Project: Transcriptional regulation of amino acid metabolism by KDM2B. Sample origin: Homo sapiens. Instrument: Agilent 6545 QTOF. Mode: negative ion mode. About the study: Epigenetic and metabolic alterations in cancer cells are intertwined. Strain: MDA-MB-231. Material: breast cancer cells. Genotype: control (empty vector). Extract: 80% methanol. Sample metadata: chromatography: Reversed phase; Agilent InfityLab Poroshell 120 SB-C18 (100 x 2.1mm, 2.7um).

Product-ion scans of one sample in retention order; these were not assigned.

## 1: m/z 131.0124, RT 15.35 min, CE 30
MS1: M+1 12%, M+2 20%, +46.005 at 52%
54.1383,0.460
71.2216,0.436
71.4331,1.000
96.1736,0.479
97.4347,0.434
98.4988,0.453
113.5279,0.487
115.9194,0.494
127.9507,0.497

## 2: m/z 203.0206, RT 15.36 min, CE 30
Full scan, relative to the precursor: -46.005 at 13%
129.0199,0.069
130.0153,0.176
157.0152,0.350
158.0109,1.000
160.0270,0.024

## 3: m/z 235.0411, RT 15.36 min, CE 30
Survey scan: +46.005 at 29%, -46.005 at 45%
86.0085,0.033
87.9238,0.051
102.0037,0.171
102.9999,1.000
103.9191,0.109
104.0196,0.076
105.0149,0.035
126.9381,0.032
130.0167,0.046
131.0124,0.078
132.1591,0.035
146.9373,0.055
151.0000,0.096
158.0109,0.047
159.0065,0.125
170.9858,0.053
173.0271,0.068
174.0224,0.180
175.0194,0.087
188.0389,0.332
189.0363,0.649
191.0141,0.068
194.9863,0.122
214.9948,0.196
217.0333,0.367
218.0311,0.588
221.0829,0.036
235.0447,0.182

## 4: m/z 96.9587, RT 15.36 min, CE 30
78.9575,1.000
79.9557,0.047
96.9584,0.960

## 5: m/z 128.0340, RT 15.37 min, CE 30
52.4921,0.205
70.3501,1.000
97.7199,0.533
123.6971,0.211
128.0345,0.973

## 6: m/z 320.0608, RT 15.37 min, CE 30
95.9022,0.056
130.0153,0.240
131.0124,0.289
145.0285,0.145
173.0271,0.108
174.0223,0.985
175.0195,1.000
187.0408,0.090
188.0395,0.475
189.0366,0.647
194.9863,0.077
214.9913,0.164
232.9858,0.085
238.9924,0.085
244.0294,0.163
254.9866,0.069
257.0498,0.100
275.0574,0.079
276.0551,0.188
277.0541,0.100
281.0018,0.095
287.0351,0.127
288.0342,0.480
289.0335,0.142
301.0526,0.314
302.0504,0.849
303.0488,0.319

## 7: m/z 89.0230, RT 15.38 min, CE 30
58.4587,0.083
60.4539,0.076
72.5782,0.107
86.2945,0.081
89.0235,1.000

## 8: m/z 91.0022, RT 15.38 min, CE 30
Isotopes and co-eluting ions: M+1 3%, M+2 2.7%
51.9012,0.696
72.5026,1.000

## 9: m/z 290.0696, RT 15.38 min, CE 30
114.0321,0.040
124.8759,0.039
129.0199,0.093
130.0153,0.553
131.0122,0.634
143.0349,0.102
144.0312,0.856
145.0284,1.000
158.0467,0.046
159.0446,0.138
166.9918,0.061
186.9968,0.238
204.9882,0.094
207.0045,0.107
228.9902,0.080
232.0476,0.072
244.0244,0.170
245.0668,0.059
246.0627,0.217
246.2867,0.042
247.0584,0.089
248.9961,0.079
250.9944,0.074
258.0455,0.068
259.0392,0.041
290.0710,0.067

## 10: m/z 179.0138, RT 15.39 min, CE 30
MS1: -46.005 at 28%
52.0558,0.042
92.9939,0.076
102.9998,0.075
112.9655,0.054
116.9430,0.052
121.0282,0.057
121.9554,0.048
132.0117,0.390
133.0074,1.000
135.0236,0.075
150.9525,0.110
179.0110,0.154

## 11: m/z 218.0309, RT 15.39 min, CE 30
86.0086,0.027
87.0051,0.060
144.0318,0.031
145.0286,0.027
171.0303,0.013
172.0276,0.087
173.0226,0.100
200.0189,0.020
201.0160,0.016
218.0311,1.000

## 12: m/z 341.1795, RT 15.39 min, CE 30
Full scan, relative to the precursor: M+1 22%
50.0344,0.006
93.0126,0.006
115.0788,0.005
216.9902,0.040
236.9941,0.052
254.9866,0.016
259.8438,0.007
320.9750,0.009
341.1788,1.000

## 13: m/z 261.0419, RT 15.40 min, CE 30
129.0198,0.261
130.0167,1.000
131.0123,0.639
216.0366,0.025
217.0332,0.165
218.0312,0.246
219.0267,0.039
243.0311,0.091
244.0261,0.099
261.0402,0.098

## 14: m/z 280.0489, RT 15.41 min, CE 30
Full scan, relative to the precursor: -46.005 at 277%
72.9331,0.099
112.9838,0.092
130.0152,0.748
131.0123,1.000
147.0320,0.124
148.0264,0.409
149.0238,0.531
197.0033,0.123
217.0330,0.211
218.0311,0.743
219.0261,0.572
233.0432,0.194
238.9924,0.124
240.9883,0.147
244.0258,0.105
253.2690,0.091
258.9997,0.097
260.9758,0.154

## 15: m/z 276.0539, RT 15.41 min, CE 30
129.0199,0.078
130.0153,0.720
131.0123,1.000
143.0346,0.027
144.0314,0.380
145.0284,0.470
192.9902,0.044
231.0513,0.068
231.1750,0.023
232.0473,0.282
233.0425,0.152
234.1843,0.230
244.0292,0.055
257.0439,0.032
258.0453,0.085
259.0399,0.024
276.0547,0.096

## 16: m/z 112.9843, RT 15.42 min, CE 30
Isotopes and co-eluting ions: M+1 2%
68.9943,1.000
71.9675,0.023
112.9838,0.053

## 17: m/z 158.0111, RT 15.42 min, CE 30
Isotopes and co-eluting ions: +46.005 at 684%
87.0052,0.022
92.9939,0.021
97.0645,0.024
102.9869,0.053
104.0196,0.021
105.0159,0.026
114.9875,0.100
129.0197,0.101
130.0154,1.000
131.0124,0.923
144.9971,0.032
158.0109,0.220

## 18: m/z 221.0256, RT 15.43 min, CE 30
89.0036,0.077
92.9939,0.027
103.9191,0.055
113.0008,0.030
130.0153,0.035
131.0124,0.115
144.0314,0.023
145.0286,0.090
154.9916,0.055
174.0221,0.349
175.0192,1.000
176.0180,0.083
177.8445,0.022
184.8761,0.021
185.8743,0.048
193.0307,0.020
203.0150,0.021

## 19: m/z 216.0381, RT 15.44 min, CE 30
85.0125,0.022
86.0085,0.108
87.0051,0.046
130.0167,0.021
133.0091,0.010
143.0349,0.039
152.9960,0.022
170.0334,0.020
171.0304,0.143
197.0033,0.021
198.0275,0.027
199.0228,0.051
205.9043,0.010
216.0386,1.000

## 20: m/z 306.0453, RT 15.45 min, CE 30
71.0651,0.045
129.0199,0.021
130.0152,0.149
131.0123,0.234
145.0285,0.028
173.0270,0.130
174.0221,0.948
175.0193,1.000
218.0311,0.036
220.9831,0.028
234.1845,0.023
243.0309,0.035
244.0250,0.101
245.0231,0.043
261.0398,0.061
262.0386,0.177
263.0350,0.084
264.9884,0.028
266.9834,0.072
284.9934,0.022
287.0391,0.226
288.0337,0.666
289.0323,0.221
306.0483,0.036

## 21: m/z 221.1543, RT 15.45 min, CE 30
87.9238,0.008
89.0034,0.014
92.9939,0.007
103.9191,0.012
113.0008,0.008
131.0125,0.023
137.0005,0.006
145.0285,0.017
154.9916,0.014
174.0222,0.006
175.0191,0.238
176.0176,0.020
180.9900,0.006
185.8743,0.016
191.0141,0.007
200.9971,0.007
203.0150,0.012
221.1546,1.000

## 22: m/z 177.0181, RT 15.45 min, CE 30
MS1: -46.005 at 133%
62.9874,0.108
89.0528,0.067
92.9947,0.897
113.0007,1.000
130.0153,0.071
131.0142,0.344
132.0123,0.732
147.0067,0.086
147.9631,0.085
156.9910,0.141
177.0173,0.217

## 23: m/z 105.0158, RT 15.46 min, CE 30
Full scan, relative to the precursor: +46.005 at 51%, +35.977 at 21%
52.9050,0.602
63.4465,0.666
69.3013,0.633
72.1153,1.000
82.5606,0.612

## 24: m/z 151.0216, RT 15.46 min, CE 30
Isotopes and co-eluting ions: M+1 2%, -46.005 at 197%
72.9266,0.033
104.0198,0.164
105.0159,1.000
122.9514,0.030
131.0124,0.344

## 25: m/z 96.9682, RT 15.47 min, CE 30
78.9575,1.000
79.9557,0.039

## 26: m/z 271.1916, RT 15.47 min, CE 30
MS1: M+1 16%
182.9880,0.014
186.9971,0.027
190.9916,0.014
204.9882,0.017
209.1911,0.332
210.1935,0.026
210.9994,0.021
227.1997,0.014
231.0050,0.015
250.9944,0.019
253.1811,0.655
254.1852,0.048
271.1915,1.000

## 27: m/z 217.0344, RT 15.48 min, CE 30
85.0125,0.005
86.0085,0.057
87.0053,0.064
99.9244,0.005
130.0167,0.006
143.0349,0.017
144.0311,0.028
152.9960,0.006
171.0304,0.047
172.0274,0.135
199.0224,0.016
200.0190,0.025
217.0330,1.000

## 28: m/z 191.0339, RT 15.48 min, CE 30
58.9932,0.093
87.9238,0.057
102.9473,1.000
103.9190,0.050
111.0075,0.035
129.0199,0.022
130.0166,0.048
146.9373,0.355
170.9857,0.034

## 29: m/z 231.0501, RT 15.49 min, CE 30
86.0086,0.047
87.0049,0.040
99.9243,0.040
100.0249,0.038
101.0210,0.027
102.0037,0.014
115.9193,0.052
116.9274,0.015
130.0167,0.009
143.9511,0.017
144.9226,0.018
170.9879,0.009
182.9856,0.016
185.8743,0.008
186.9340,0.012
187.8709,0.020
190.9916,0.021
199.0251,0.010
210.9993,0.037
213.0403,0.011
231.0517,1.000

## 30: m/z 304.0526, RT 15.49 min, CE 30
54.0146,0.031
83.9221,0.032
103.9512,0.037
129.0199,0.078
130.0155,0.210
131.0124,0.118
144.0314,0.110
145.0282,0.160
153.0984,0.037
154.9916,0.056
158.0467,0.041
172.0297,0.109
173.0272,0.853
174.0244,1.000
175.0194,0.275
181.0085,0.044
201.0133,0.040
217.0330,0.052
220.9831,0.042
234.1845,0.052
242.0350,0.064
243.0309,0.128
244.9831,0.115
253.9086,0.037
258.0416,0.076
260.0465,0.101
261.0404,0.185
262.1794,0.297
264.9884,0.129
282.9780,0.059
285.0437,0.074
286.0412,0.526
287.0401,0.689
